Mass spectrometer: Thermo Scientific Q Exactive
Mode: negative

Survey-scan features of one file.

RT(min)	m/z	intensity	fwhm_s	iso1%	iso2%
5.42	198.954	3.4e4	11	-	-
5.43	202.026	1.5e5	29	-	-
5.43	105.955	8.1e4	8	-	-
5.43	256.996	4.6e4	14	-	-
5.43	381.009	4.0e4	24	-	-
5.43	139.020	3.3e4	116	-	-
5.44	203.023	1.6e5	27	-	-
5.44	345.016	6.7e4	20	-	-
5.44	144.916	3.9e4	10	-	-
5.44	231.124	3.3e4	40	-	-
5.45	148.906	1.5e5	3	-	-
5.45	127.997	1.0e5	27	-	-
5.45	159.869	9.5e4	61	-	-
5.45	217.108	7.2e4	9	-	-
5.45	235.974	5.7e4	30	-	-
5.45	270.942	4.3e4	13	-	-
5.45	119.947	4.0e4	21	-	-
5.45	101.981	4.0e4	12	-	-
5.45	368.977	3.3e4	13	-	-
5.46	143.916	2.8e5	11	-	-
5.46	181.009	8.9e4	14	-	-
5.46	263.012	8.7e4	15	-	-
5.46	134.018	3.8e4	7	-	-
5.46	100.926	3.7e4	11	-	-
5.47	143.991	2.5e5	15	-	-
5.47	174.992	2.3e5	25	-	-
5.48	144.067	8.1e4	27	-	-
5.48	226.801	6.9e4	27	-	-
5.48	115.004	6.4e4	7	-	-
5.48	137.905	5.6e4	21	-	-
5.48	134.815	4.0e4	20	-	-
5.48	183.898	3.6e4	19	-	-
5.49	99.926	3.4e5	13	-	-
5.49	234.976	2.4e5	66	-	-
5.49	127.001	2.1e5	93	-	-
5.49	147.030	1.5e5	25	-	-
5.49	96.960	5.7e4	12	-	-
5.49	165.019	4.4e4	7	-	-
5.49	127.015	3.4e4	21	-	-
5.50	182.921	2.1e5	8	-	-
5.50	135.030	2.0e5	11	-	-
5.50	172.958	1.1e5	37	-	-
5.50	184.919	1.0e5	60	-	-
5.50	314.946	8.7e4	25	-	-
5.50	262.955	7.6e4	3	-	-
5.50	165.041	7.0e4	17	-	-
5.50	220.996	6.6e4	27	-	-
5.50	215.838	5.1e4	17	-	-
5.50	247.843	3.4e4	15	-	-
5.51	156.912	1.4e5	10	-	-
5.51	158.911	5.2e4	4	-	-
5.51	103.025	3.8e4	10	-	-
5.51	99.020	3.1e4	17	-	-
5.52	179.919	8.6e4	3	-	-
5.52	124.040	3.5e4	42	-	-
5.53	113.061	3.5e5	3	-	-
5.53	105.955	1.6e5	3	-	-
5.53	264.094	1.3e5	2	-	-
5.53	305.161	1.2e5	3	-	-
5.53	168.067	1.1e5	2	-	-
5.53	215.051	1.1e5	3	-	-
5.53	241.108	1.1e5	2	-	-
5.53	419.229	1.1e5	2	-	-
5.53	375.202	1.0e5	3	-	-
5.53	182.955	9.5e4	2	-	-
5.53	361.187	9.4e4	2	-	-
5.53	224.166	9.3e4	2	-	-
5.53	352.213	8.8e4	2	-	-
5.53	150.056	8.6e4	5	-	-
5.53	95.050	7.9e4	3	-	-
5.53	299.150	7.2e4	3	-	-
5.53	461.275	7.2e4	2	-	-
5.53	137.061	7.1e4	5	-	-
5.53	391.197	7.1e4	2	-	-
5.53	331.176	6.0e4	3	-	-
5.53	346.260	5.8e4	2	-	-
5.53	479.286	5.5e4	2	-	-
5.53	321.192	5.2e4	2	-	-
5.53	200.054	4.6e4	8	-	-
5.53	405.213	4.5e4	3	-	-
5.53	153.056	4.5e4	6	-	-
5.53	225.113	3.6e4	18	-	-
5.53	109.030	3.4e4	7	-	-
5.53	139.051	3.3e4	10	-	-
5.54	180.957	2.0e5	2	-	-
5.54	363.203	1.2e5	3	-	-
5.54	421.244	1.0e5	2	-	-
5.54	352.030	1.0e5	2	-	-
5.54	519.347	9.3e4	2	-	-
5.54	460.330	8.5e4	2	-	-
5.54	136.967	4.6e4	3	-	-
5.54	152.047	4.2e4	16	-	-
5.54	315.984	4.1e4	3	-	-
5.54	244.113	3.8e4	34	-	-
5.55	670.837	5.4e4	3	-	-
5.55	155.035	4.4e4	6	-	-
5.55	572.859	4.1e4	6	-	-
5.56	337.974	2.1e5	9	14	-
5.56	97.977	1.5e5	2	-	-
5.56	728.879	1.4e5	6	-	-
5.56	396.979	9.0e4	7	-	-
5.56	426.877	5.6e4	3	-	-
5.56	826.854	5.6e4	6	-	-
5.56	137.996	4.9e4	4	-	-
5.57	630.902	2.6e5	7	21	34
5.57	882.764	1.2e5	5	-	-
5.57	748.849	5.2e4	3	-	-
5.57	437.949	4.7e4	7	-	-
5.58	454.918	3.5e5	6	8	-
5.58	686.811	2.8e5	6	22	56
5.58	314.980	2.6e5	14	-	-
5.58	412.957	2.4e5	9	-	-
5.58	140.964	2.1e5	3	-	-
5.58	352.735	2.0e5	3	-	-
5.58	353.160	1.8e5	5	-	-
5.58	784.787	1.8e5	5	47	68
5.58	299.002	1.7e5	11	-	-
5.58	508.886	1.5e5	6	-	-
5.58	435.951	1.5e5	9	-	-
5.58	158.970	1.4e5	14	-	-
5.58	510.934	1.4e5	7	-	-
5.58	354.925	1.4e5	7	-	-
5.58	844.828	1.3e5	4	-	-
5.58	436.906	1.3e5	5	-	-
5.58	650.871	1.1e5	4	-	-
5.58	328.901	1.1e5	6	-	-
5.58	219.006	1.0e5	11	-	-
5.58	240.952	9.6e4	6	-	-
5.58	980.741	9.6e4	6	-	-
5.58	454.899	8.8e4	5	-	-
5.58	608.911	8.7e4	6	-	-
5.58	940.805	8.4e4	4	-	-
5.58	450.617	7.2e4	6	-	-
5.58	355.919	6.6e4	5	-	-
5.58	172.986	6.5e4	7	-	-
5.58	212.957	6.3e4	3	-	-
5.58	171.006	5.8e4	10	-	-
5.59	648.855	2.3e5	6	-	-
5.59	134.944	2.1e5	7	-	-
5.59	97.977	2.1e5	4	-	-
5.59	842.830	2.0e5	5	-	-
5.59	352.732	2.0e5	7	-	-
5.59	552.894	1.9e5	5	-	-
5.59	588.834	1.7e5	6	-	-
5.59	157.930	1.7e5	5	-	-
5.59	338.929	1.6e5	7	-	-
5.59	258.964	1.1e5	6	-	-
5.59	450.613	7.5e4	3	-	-
5.59	139.976	7.0e4	6	-	-
5.60	550.879	2.8e5	6	18	37
5.60	392.880	1.1e5	11	-	-
5.60	884.762	8.6e4	6	-	-
5.60	590.832	8.3e4	4	-	-
5.60	451.228	6.7e4	4	-	-
5.60	187.001	5.7e4	9	-	-
5.60	256.947	5.4e4	3	-	-
5.60	942.804	5.4e4	3	-	-
5.60	453.897	5.4e4	6	-	-
5.61	436.946	3.5e5	8	-	-
5.61	338.969	3.5e5	9	-	-
5.61	452.902	3.0e5	6	10	-
5.61	353.156	1.7e5	5	-	-
5.61	490.914	1.2e5	8	-	-
5.61	650.853	1.1e5	6	-	-
5.61	604.865	9.3e4	6	-	-
5.61	232.975	8.6e4	12	-	-
5.61	233.155	8.6e4	194	-	-
5.61	507.891	5.4e4	3	-	-
5.61	134.945	5.3e4	7	-	-
5.61	730.876	5.1e4	5	-	-
5.62	254.837	1.7e5	7	-	-
5.62	490.857	1.2e5	10	-	-
5.62	606.863	7.2e4	5	-	-
5.62	239.060	7.0e4	18	-	-
5.62	494.956	5.5e4	3	-	-
5.62	768.814	4.8e4	6	-	-
5.62	649.859	4.0e4	3	-	-
5.62	330.898	3.5e4	5	-	-
5.63	157.180	7.1e4	5	-	-
5.63	145.969	5.3e4	9	-	-
5.63	301.000	4.0e4	6	-	-
5.63	97.977	1.2e5	4	-	-
5.63	114.980	8.1e4	9	-	-
5.63	534.904	3.6e4	6	-	-
5.64	392.937	1.2e5	14	-	-
5.64	516.950	1.0e5	6	-	-
5.64	294.903	8.6e4	9	-	-
5.64	294.960	7.9e4	10	-	-
5.64	339.973	3.8e4	8	-	-
5.64	588.892	3.2e4	2	-	-
5.65	284.268	4.4e4	8	-	-
5.65	281.249	3.4e4	8	-	-
5.66	418.974	1.6e5	6	-	-
5.66	116.044	7.1e4	10	-	-
5.66	479.286	5.0e4	5	-	-
5.66	217.108	4.8e4	3	-	-
5.66	183.005	4.6e4	7	-	-
5.66	435.223	4.4e4	4	-	-
5.66	447.260	4.4e4	4	-	-
5.66	76.012	3.7e4	9	-	-
5.66	170.082	3.5e4	7	-	-
5.67	459.327	2.9e5	6	32	-
5.67	180.957	1.3e5	6	-	-
5.67	437.239	1.3e5	5	-	-
5.67	419.229	9.4e4	5	-	-
5.67	346.260	6.5e4	4	-	-
5.67	393.213	6.1e4	3	-	-
5.67	431.228	6.0e4	5	-	-
5.67	411.982	6.0e4	5	-	-
5.67	405.213	5.8e4	4	-	-
5.67	403.264	5.8e4	5	-	-
5.67	314.005	5.6e4	5	-	-
5.67	245.103	5.2e4	5	-	-
5.67	415.234	5.2e4	4	-	-
5.67	519.317	4.5e4	5	-	-
5.67	507.280	4.2e4	5	-	-
5.67	361.223	4.1e4	5	-	-
5.67	345.155	4.0e4	6	-	-
5.67	186.017	3.4e4	5	-	-
5.67	213.113	3.3e4	6	-	-
5.67	614.928	3.3e4	3	-	-
5.67	167.066	3.1e4	5	-	-
5.68	155.072	3.7e5	5	12	-
5.68	147.068	3.3e5	5	11	-
5.68	159.965	3.3e5	13	-	-
5.68	363.203	2.3e5	4	17	-
5.68	305.161	1.5e5	4	-	-
5.68	379.197	1.5e5	4	-	-
5.68	317.160	1.4e5	4	-	-
5.68	259.119	1.4e5	7	-	-
5.68	205.989	1.3e5	5	-	-
5.68	421.244	1.3e5	4	-	-
5.68	352.213	1.2e5	5	-	-
5.68	275.065	9.8e4	2	-	-
5.68	375.203	9.7e4	5	-	-
5.68	433.244	8.9e4	5	-	-
5.68	391.198	8.5e4	4	-	-
5.68	299.150	8.3e4	5	-	-
5.68	519.347	8.2e4	8	41	-
5.68	477.270	7.8e4	5	-	-
5.68	182.955	7.5e4	6	-	-
5.68	357.192	7.5e4	4	-	-
5.68	403.234	7.5e4	8	-	-
5.68	461.276	7.1e4	5	-	-
5.68	449.239	7.0e4	4	-	-
5.68	331.176	6.9e4	6	-	-
5.68	275.150	6.9e4	6	-	-
5.68	273.134	6.5e4	4	-	-
5.68	347.171	6.5e4	4	-	-
5.68	387.203	6.3e4	4	-	-
5.68	139.077	6.3e4	4	-	-
5.68	183.066	6.3e4	7	-	-
5.68	345.192	6.1e4	3	-	-
5.68	321.192	6.0e4	4	-	-
5.68	377.218	5.8e4	5	-	-
5.68	203.092	5.4e4	6	-	-
5.68	151.051	5.2e4	6	-	-
5.68	359.207	5.2e4	4	-	-
5.68	463.255	5.1e4	3	-	-
5.68	373.187	5.1e4	6	-	-
5.68	389.218	5.1e4	5	-	-
5.68	221.155	5.1e4	4	-	-
5.68	493.265	5.0e4	4	-	-
5.68	435.260	4.9e4	4	-	-
5.68	535.311	4.8e4	3	-	-
5.68	291.145	4.8e4	4	-	-
5.68	453.234	4.8e4	4	-	-
5.68	161.082	4.6e4	6	-	-
5.68	327.181	4.5e4	4	-	-
5.68	401.218	4.5e4	4	-	-
5.68	261.134	4.4e4	4	-	-
5.68	349.187	4.4e4	4	-	-
5.68	417.213	4.3e4	5	-	-
5.68	177.092	4.2e4	7	-	-
5.68	459.260	4.2e4	8	-	-
5.68	451.255	4.1e4	4	-	-
5.68	473.275	4.1e4	3	-	-
5.68	377.182	4.1e4	3	-	-
5.68	417.249	4.0e4	6	-	-
5.68	297.243	4.0e4	8	-	-
5.68	231.087	3.9e4	5	-	-
5.68	461.239	3.9e4	3	-	-
5.68	110.025	3.8e4	6	-	-
5.68	109.066	3.8e4	5	-	-
5.68	379.234	3.7e4	7	-	-
5.68	535.291	3.7e4	3	-	-
5.68	173.118	3.7e4	6	-	-
5.68	333.192	3.6e4	4	-	-
5.68	303.181	3.5e4	4	-	-
5.68	285.182	3.5e4	6	-	-
5.68	247.119	3.5e4	5	-	-
5.68	475.255	3.5e4	2	-	-
5.68	185.076	3.4e4	6	-	-
5.68	283.155	3.4e4	3	-	-
5.68	389.182	3.4e4	4	-	-
5.68	165.055	3.3e4	5	-	-
5.68	359.171	3.3e4	5	-	-
5.68	225.113	3.3e4	4	-	-
5.69	97.066	2.1e5	5	-	-
5.69	74.024	2.0e5	4	-	-
5.69	105.955	1.7e5	5	-	-
5.69	99.045	1.7e5	6	-	-
5.69	311.169	1.4e5	9	-	-
5.69	88.040	1.3e5	8	-	-
5.69	168.067	1.3e5	5	-	-
5.69	215.051	1.2e5	6	-	-
5.69	333.156	1.2e5	4	-	-
5.69	325.184	1.1e5	7	-	-
5.69	137.025	1.0e5	7	-	-
5.69	241.108	9.9e4	5	-	-
5.69	361.187	9.2e4	4	-	-
5.69	177.077	9.1e4	5	-	-
5.69	95.050	8.9e4	5	-	-
5.69	215.092	8.8e4	5	-	-
5.69	293.176	8.7e4	4	-	-
5.69	111.045	8.6e4	9	-	-
5.69	321.155	8.4e4	5	-	-
5.69	301.166	7.2e4	4	-	-
5.69	495.280	7.2e4	2	-	-
5.69	217.108	7.2e4	4	-	-
5.69	243.124	7.1e4	8	-	-
5.69	93.035	6.9e4	8	-	-
5.69	277.129	6.7e4	4	-	-
5.69	137.061	6.5e4	6	-	-
5.69	319.176	6.3e4	2	-	-
5.69	335.171	5.9e4	4	-	-
5.69	153.056	5.3e4	4	-	-
5.69	289.129	5.3e4	4	-	-
5.69	235.182	5.0e4	4	-	-
5.69	195.103	5.0e4	6	-	-
5.69	233.103	4.8e4	6	-	-
5.69	329.161	4.7e4	4	-	-
5.69	315.145	4.6e4	5	-	-
5.69	303.145	4.6e4	4	-	-
5.69	165.067	4.3e4	3	-	-
5.69	491.286	4.3e4	3	-	-
5.69	199.134	4.2e4	9	-	-
5.69	184.098	4.2e4	6	-	-
5.69	201.077	4.1e4	5	-	-
5.69	213.077	4.1e4	9	-	-
5.69	120.017	4.1e4	8	-	-
5.69	175.061	4.0e4	3	-	-
5.69	287.150	4.0e4	4	-	-
5.69	489.270	3.9e4	4	-	-
5.69	166.051	3.8e4	6	-	-
5.69	138.056	3.7e4	5	-	-
5.69	139.051	3.6e4	5	-	-
5.69	331.140	3.6e4	3	-	-
5.69	235.121	3.6e4	7	-	-
5.69	151.076	3.4e4	6	-	-
5.69	257.140	3.3e4	5	-	-
5.69	271.119	3.3e4	4	-	-
5.69	151.061	3.2e4	13	-	-
5.69	121.066	3.1e4	5	-	-
5.70	150.002	1.6e5	10	-	-
5.70	123.057	1.2e5	8	-	-
5.70	128.035	8.3e4	8	-	-
5.70	124.007	7.0e4	5	-	-
5.70	102.056	5.7e4	6	-	-
5.70	201.124	5.4e4	4	-	-
5.70	153.093	5.0e4	3	-	-
5.70	253.086	4.8e4	7	-	-
5.70	173.082	4.6e4	8	-	-
5.70	204.968	4.5e4	3	-	-
5.70	87.020	4.4e4	6	-	-
5.70	158.910	4.3e4	3	-	-
5.70	110.036	3.8e4	6	-	-
5.70	181.135	3.2e4	7	-	-
5.71	130.061	1.5e5	31	-	-
5.71	148.907	1.4e5	2	-	-
5.71	224.166	9.8e4	8	-	-
5.71	95.025	9.7e4	9	-	-
5.71	72.009	7.9e4	7	-	-
5.71	96.970	7.2e4	10	-	-
5.71	82.030	5.1e4	6	-	-
5.71	245.043	4.4e4	8	-	-
5.71	206.942	4.0e4	5	-	-
5.71	152.035	3.8e4	3	-	-
5.71	158.082	3.6e4	7	-	-
5.72	281.108	2.1e5	3	-	-
5.72	186.104	1.8e5	8	-	-
5.72	174.992	1.6e5	8	-	-
5.72	135.045	1.4e5	9	-	-
5.72	236.971	8.4e4	10	-	-
5.72	120.035	7.9e4	8	-	-
5.72	179.918	7.7e4	5	-	-
5.72	82.041	7.6e4	9	-	-
5.72	314.946	7.3e4	8	-	-
5.72	243.010	7.2e4	8	-	-
5.72	112.041	6.9e4	11	-	-
5.72	202.029	5.9e4	9	-	-
5.72	94.030	5.1e4	8	-	-
5.72	108.046	4.9e4	8	-	-
5.72	99.047	4.7e4	10	-	-
5.72	376.906	4.5e4	6	-	-
5.72	167.071	4.4e4	7	-	-
5.72	181.917	4.0e4	5	-	-
5.72	251.097	3.5e4	2	-	-
5.72	474.883	3.4e4	3	-	-
5.73	146.908	3.7e5	3	-	-
